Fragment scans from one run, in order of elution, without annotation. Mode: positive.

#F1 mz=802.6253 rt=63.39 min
184.1156 = 505; 185.0482 = 115; 186.0506 = 49; 490.3889 = 11; 520.5276 = 15; 538.3979 = 15; 661.6888 = 1000; 784.7546 = 44

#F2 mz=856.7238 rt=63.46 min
183.9956 = 448; 249.1104 = 37; 416.2378 = 26; 460.3902 = 38; 492.5032 = 29; 496.5841 = 55; 572.4542 = 50; 574.6204 = 37; 588.2061 = 35; 592.4965 = 56; 598.6316 = 42; 617.4597 = 31; 673.7947 = 27; 694.3938 = 78; 705.4565 = 49; 709.7511 = 26; 743.8756 = 78; 770.8136 = 107; 797.7417 = 307; 798.9249 = 46; 813.6652 = 121; 814.7745 = 52; 825.1334 = 30; 826.5787 = 69; 837.8911 = 96; 838.8324 = 147; 839.8190 = 48; 856.7340 = 1000

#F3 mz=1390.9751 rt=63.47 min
559.2089 = 185; 704.4772 = 282; 742.6873 = 227; 770.6628 = 276; 796.7289 = 148; 798.3813 = 167; 810.7142 = 184; 836.9148 = 345; 899.6781 = 209; 969.9862 = 231; 1010.3318 = 204; 1026.1292 = 151; 1045.4558 = 412; 1122.7998 = 253; 1126.8560 = 271; 1187.2483 = 250; 1197.3483 = 148; 1248.9182 = 263; 1284.2842 = 282; 1299.2870 = 206; 1302.9816 = 237; 1316.9377 = 217; 1330.0820 = 154; 1348.2162 = 243; 1354.3348 = 411; 1372.8755 = 1000; 1374.0878 = 168; 1375.8649 = 346

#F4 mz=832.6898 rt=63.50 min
184.1044 = 500; 414.2721 = 203; 447.5225 = 80; 451.2590 = 58; 494.3500 = 109; 496.3267 = 77; 504.4149 = 70; 575.5863 = 114; 593.3051 = 63; 598.4274 = 60; 655.8894 = 65; 660.3585 = 68; 690.7601 = 162; 692.0245 = 137; 696.3346 = 216; 704.6100 = 161; 708.9127 = 233; 734.6946 = 83; 745.4113 = 114; 753.5120 = 55; 773.8099 = 212; 787.4893 = 86; 789.7461 = 1000; 803.8414 = 90; 812.9561 = 134; 814.7493 = 103; 818.3961 = 66; 823.8748 = 74

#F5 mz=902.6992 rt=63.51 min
184.0884 = 1000; 464.4699 = 81; 490.4141 = 42; 492.4742 = 131; 493.3887 = 47; 494.4671 = 47; 518.5105 = 35; 520.2635 = 76; 589.1968 = 39; 592.7028 = 79; 662.6461 = 45; 719.7500 = 58; 760.7318 = 85; 761.7754 = 167; 815.6919 = 61; 830.8754 = 33; 841.7996 = 62; 842.6031 = 167; 843.6891 = 440; 844.8199 = 47; 858.8744 = 48; 859.6732 = 183; 860.7721 = 38; 865.9806 = 38; 866.9025 = 52; 884.4474 = 290; 885.1390 = 75; 885.7423 = 33

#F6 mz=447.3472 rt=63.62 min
99.0996 = 157; 139.0720 = 19; 141.1422 = 827; 149.0003 = 43; 194.9642 = 22; 242.0717 = 14; 253.0204 = 46; 287.2644 = 25; 289.2585 = 1000; 307.1472 = 506; 335.2520 = 14; 336.3973 = 44; 345.3400 = 27; 361.1513 = 32; 387.2232 = 28; 389.2300 = 73; 391.1859 = 39; 404.0894 = 56; 405.3237 = 31; 430.7191 = 22

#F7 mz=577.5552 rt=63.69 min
139.9964 = 80; 149.0139 = 66; 155.0636 = 83; 184.0435 = 103; 191.0507 = 99; 192.1530 = 122; 193.1462 = 96; 205.0231 = 190; 219.0069 = 364; 239.2509 = 278; 264.3084 = 66; 265.2379 = 972; 267.2111 = 119; 289.3313 = 54; 325.0284 = 149; 337.2624 = 150; 341.3226 = 536; 380.3468 = 284; 454.4484 = 1000; 458.4243 = 153; 493.4789 = 84; 521.1821 = 146; 531.4440 = 159; 533.0226 = 112; 548.7136 = 275; 549.5169 = 180; 563.2544 = 96; 568.1705 = 128

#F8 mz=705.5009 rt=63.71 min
184.0732 = 241; 185.0771 = 18; 327.0779 = 215; 453.2188 = 604; 579.3595 = 1000; 705.5009 = 821

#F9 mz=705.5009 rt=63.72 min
184.0100 = 11; 327.0529 = 10; 453.2724 = 105; 579.3921 = 1000; 580.0916 = 35

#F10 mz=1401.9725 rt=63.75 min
547.4271 = 236; 550.4940 = 221; 597.5320 = 167; 640.7629 = 249; 653.9738 = 168; 665.5054 = 213; 743.6343 = 420; 765.5651 = 269; 821.2842 = 164; 837.0240 = 303; 914.2878 = 258; 955.6257 = 292; 1033.6260 = 270; 1083.1144 = 218; 1160.2061 = 523; 1187.1415 = 178; 1198.9830 = 251; 1208.1302 = 329; 1229.0748 = 490; 1243.2407 = 201; 1269.2072 = 290; 1282.0194 = 425; 1304.4203 = 188; 1314.6750 = 199; 1324.2302 = 190; 1341.8365 = 245; 1377.1177 = 484; 1384.3114 = 1000

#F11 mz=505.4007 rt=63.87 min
155.0315 = 166; 241.2705 = 901; 346.2657 = 233; 418.0772 = 395; 431.0387 = 1000; 436.1395 = 863; 449.1854 = 559; 483.2920 = 204

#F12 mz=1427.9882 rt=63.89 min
548.5959 = 187; 574.6595 = 114; 576.7819 = 286; 577.5072 = 184; 602.6476 = 135; 753.6010 = 195; 812.1851 = 106; 849.2250 = 173; 851.4655 = 131; 852.5826 = 194; 854.3798 = 169; 865.5575 = 190; 883.3177 = 147; 898.4741 = 118; 1089.5393 = 107; 1111.9331 = 186; 1116.4053 = 166; 1162.5474 = 145; 1217.8040 = 179; 1305.2313 = 109; 1358.3811 = 110; 1366.9952 = 344; 1367.8081 = 182; 1382.4821 = 147; 1386.0596 = 179; 1396.5021 = 149; 1410.1486 = 1000; 1411.3643 = 220

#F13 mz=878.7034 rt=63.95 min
184.0011 = 267; 185.0784 = 24; 278.9622 = 25; 463.2765 = 27; 479.5387 = 50; 562.4810 = 53; 566.1427 = 27; 590.5227 = 33; 594.1068 = 33; 602.6788 = 25; 604.7213 = 93; 614.5511 = 37; 627.2841 = 40; 649.6216 = 33; 695.5797 = 378; 719.7303 = 52; 755.8629 = 41; 768.6906 = 38; 808.8223 = 82; 819.7662 = 1000; 820.8224 = 108; 843.9792 = 45; 852.3033 = 38; 860.5763 = 106; 861.7330 = 212; 862.5410 = 40; 868.9803 = 54; 870.2532 = 32

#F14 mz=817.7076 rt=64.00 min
184.0113 = 1000; 185.0252 = 232; 186.0604 = 100; 758.6232 = 13; 799.8270 = 276

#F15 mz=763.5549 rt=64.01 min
184.0233 = 1000; 184.9492 = 159; 185.9014 = 16; 279.2669 = 11; 343.3381 = 15; 479.3490 = 12; 499.5192 = 14; 507.3238 = 22; 521.5639 = 17; 525.4567 = 15; 542.7538 = 13; 577.4984 = 22; 578.6461 = 15; 607.8751 = 11; 608.4841 = 11; 617.7207 = 138; 622.6829 = 12; 639.6019 = 391; 665.5127 = 226; 666.3342 = 18; 667.2992 = 26; 678.3820 = 11; 705.2810 = 31; 740.4454 = 17; 744.9828 = 31; 745.6571 = 67; 747.6627 = 12; 754.1823 = 12

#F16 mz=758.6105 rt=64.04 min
184.0639 = 215; 240.2600 = 87; 364.3237 = 310; 392.2759 = 117; 420.3763 = 114; 497.0529 = 195; 551.6895 = 136; 634.6934 = 109; 635.6672 = 115; 642.8481 = 289; 683.8201 = 53; 739.2502 = 152; 739.8822 = 1000; 740.6509 = 61; 741.5009 = 54

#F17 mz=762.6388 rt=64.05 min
184.0411 = 1000; 185.0021 = 72; 186.0960 = 35; 479.5506 = 11; 577.6666 = 21; 579.6379 = 14; 621.7878 = 21; 639.6614 = 13; 663.4502 = 26; 703.2660 = 11; 744.7311 = 27; 745.5798 = 20

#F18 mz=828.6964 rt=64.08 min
184.0316 = 1000; 185.0140 = 83; 508.3095 = 16; 575.6789 = 12; 591.9486 = 22; 643.5784 = 17; 687.8175 = 375; 696.1035 = 20; 730.5085 = 11; 741.5432 = 12; 769.7183 = 75; 792.4637 = 13; 798.7449 = 47; 799.6390 = 33; 810.7371 = 73; 819.1215 = 35

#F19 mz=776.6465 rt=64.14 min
184.0609 = 1000; 185.0004 = 302; 186.0820 = 83; 453.3862 = 25; 539.3712 = 33; 593.6393 = 38; 607.6699 = 34; 619.0666 = 44; 652.8326 = 137; 653.8289 = 33; 692.3411 = 29; 758.8607 = 35

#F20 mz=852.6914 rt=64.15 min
183.9967 = 1000; 425.2725 = 20; 530.7640 = 35; 540.3364 = 20; 549.6113 = 18; 566.6362 = 11; 570.4606 = 13; 572.4167 = 14; 586.5950 = 28; 591.0437 = 14; 643.7999 = 20; 644.4434 = 16; 647.8431 = 20; 669.4344 = 35; 673.1292 = 15; 709.9011 = 17; 711.7106 = 712; 765.5360 = 16; 778.6510 = 11; 793.5897 = 484; 794.7555 = 31; 809.6564 = 97; 810.4388 = 15; 816.5597 = 15; 827.2374 = 13; 834.8628 = 20; 835.8900 = 22; 844.4031 = 31

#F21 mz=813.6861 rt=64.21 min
184.0217 = 1000; 207.9534 = 64; 209.1283 = 43; 392.3525 = 26; 447.2803 = 28; 461.3051 = 68; 464.4806 = 27; 475.5088 = 63; 488.4094 = 46; 489.4048 = 309; 517.3007 = 63; 549.5515 = 29; 606.5619 = 154; 627.6845 = 27; 633.8472 = 44; 686.1373 = 24; 712.6241 = 36; 715.7517 = 26; 726.9348 = 29; 731.7010 = 25; 753.6377 = 93; 754.7354 = 340; 770.1730 = 30; 781.6476 = 26; 791.9108 = 33; 795.7554 = 309; 796.3604 = 44; 804.4398 = 68

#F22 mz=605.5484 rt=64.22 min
165.2013 = 221; 191.1698 = 73; 195.1169 = 79; 265.3156 = 1000; 267.3364 = 237; 275.3169 = 98; 284.7776 = 58; 473.8024 = 111; 509.7781 = 127; 532.7418 = 104; 589.8549 = 63

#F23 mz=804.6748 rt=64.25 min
183.9556 = 1000; 184.9313 = 323; 186.0243 = 78; 548.6491 = 13; 550.6831 = 15; 576.4495 = 30; 619.6429 = 15; 662.7550 = 21; 663.6414 = 96; 672.6528 = 11; 680.7239 = 82; 705.7832 = 12; 709.4900 = 59; 718.8220 = 11; 756.5704 = 15; 761.4974 = 39; 769.6251 = 11; 775.6617 = 10; 786.9532 = 50

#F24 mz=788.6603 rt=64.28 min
184.0553 = 1000; 198.1309 = 71; 457.4525 = 61; 461.1913 = 34; 462.2431 = 554; 463.7558 = 46; 472.3317 = 24; 506.2921 = 35; 550.6120 = 34; 651.5774 = 65; 732.1549 = 53; 744.7864 = 51; 761.3392 = 66; 769.9142 = 71

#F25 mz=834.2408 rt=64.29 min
149.0448 = 1000; 167.0555 = 230; 184.0729 = 439; 221.0839 = 824; 222.0838 = 220; 223.0795 = 151; 225.0423 = 363; 227.0389 = 156; 239.0945 = 322; 281.0509 = 470; 282.0512 = 214; 283.0484 = 202; 285.0094 = 650; 286.0081 = 169; 287.0072 = 224; 299.0610 = 644; 300.0615 = 255; 301.0602 = 203; 341.0164 = 140; 344.9756 = 224; 346.9719 = 126; 355.0703 = 512; 356.0697 = 206; 357.0677 = 317; 359.0272 = 212; 360.0319 = 139; 361.0211 = 131; 400.9818 = 108

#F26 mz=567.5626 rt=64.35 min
135.1055 = 430; 159.1305 = 219; 175.2130 = 178; 198.1469 = 162; 207.1696 = 172; 222.1836 = 260; 240.3008 = 382; 283.1721 = 122; 299.3501 = 140; 310.2457 = 211; 356.8087 = 168; 384.2630 = 142; 397.2778 = 200; 415.0959 = 325; 424.2218 = 114; 428.2449 = 319; 429.1061 = 222; 441.4684 = 325; 455.3130 = 210; 478.9612 = 316; 499.0407 = 227; 508.2192 = 317; 511.3930 = 368; 512.5535 = 1000; 524.7555 = 117; 539.5416 = 344; 549.7009 = 347; 559.3802 = 300

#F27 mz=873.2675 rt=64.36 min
184.0389 = 160; 283.1504 = 26; 464.4655 = 97; 490.5114 = 28; 492.4616 = 285; 493.5518 = 82; 494.4429 = 30; 505.0294 = 25; 520.5533 = 32; 546.6394 = 25; 590.5135 = 29; 591.4625 = 39; 593.2631 = 27; 599.6498 = 376; 616.7988 = 44; 631.6785 = 32; 687.7870 = 51; 689.7612 = 45; 709.5302 = 44; 784.6804 = 37; 791.7190 = 29; 812.4417 = 37; 813.6860 = 1000; 814.6726 = 249; 816.5765 = 28; 829.7524 = 45; 854.9266 = 149; 855.7855 = 96

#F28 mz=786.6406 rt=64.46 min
184.0013 = 322; 266.2939 = 14; 313.3846 = 12; 364.2439 = 231; 392.2812 = 1000; 395.4415 = 296; 420.3920 = 77; 423.4022 = 113; 448.4041 = 43; 474.3937 = 134; 645.7489 = 32; 727.6260 = 31; 768.6696 = 363; 769.7037 = 14

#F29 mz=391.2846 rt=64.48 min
121.0427 = 44; 148.9508 = 44; 219.2293 = 128; 265.2581 = 86; 278.9037 = 65; 294.2914 = 1000; 299.3033 = 181; 305.2603 = 69; 315.2434 = 48; 331.0259 = 23; 334.1653 = 33; 373.2450 = 296

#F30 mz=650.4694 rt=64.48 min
348.2537 = 65; 349.3377 = 39; 385.2781 = 31; 386.2426 = 83; 387.2449 = 124; 388.3681 = 39; 441.3456 = 194; 442.3555 = 668; 443.3172 = 1000; 444.3147 = 448; 538.4152 = 32; 592.5214 = 47; 593.4976 = 273; 594.4816 = 403

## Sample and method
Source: Homo sapiens
Acquired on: LTQ Orbitrap Velos
Sample: treatment: mock infection; material: cultured lung cells, lipid extract; extract: MPLEx chloroform/methanol, organic phase (lipids); time: 36 h; method: lipidomics LC-MS/MS, positive mode, C18 column, LTQ Orbitrap Velos; strain: Calu-3
Data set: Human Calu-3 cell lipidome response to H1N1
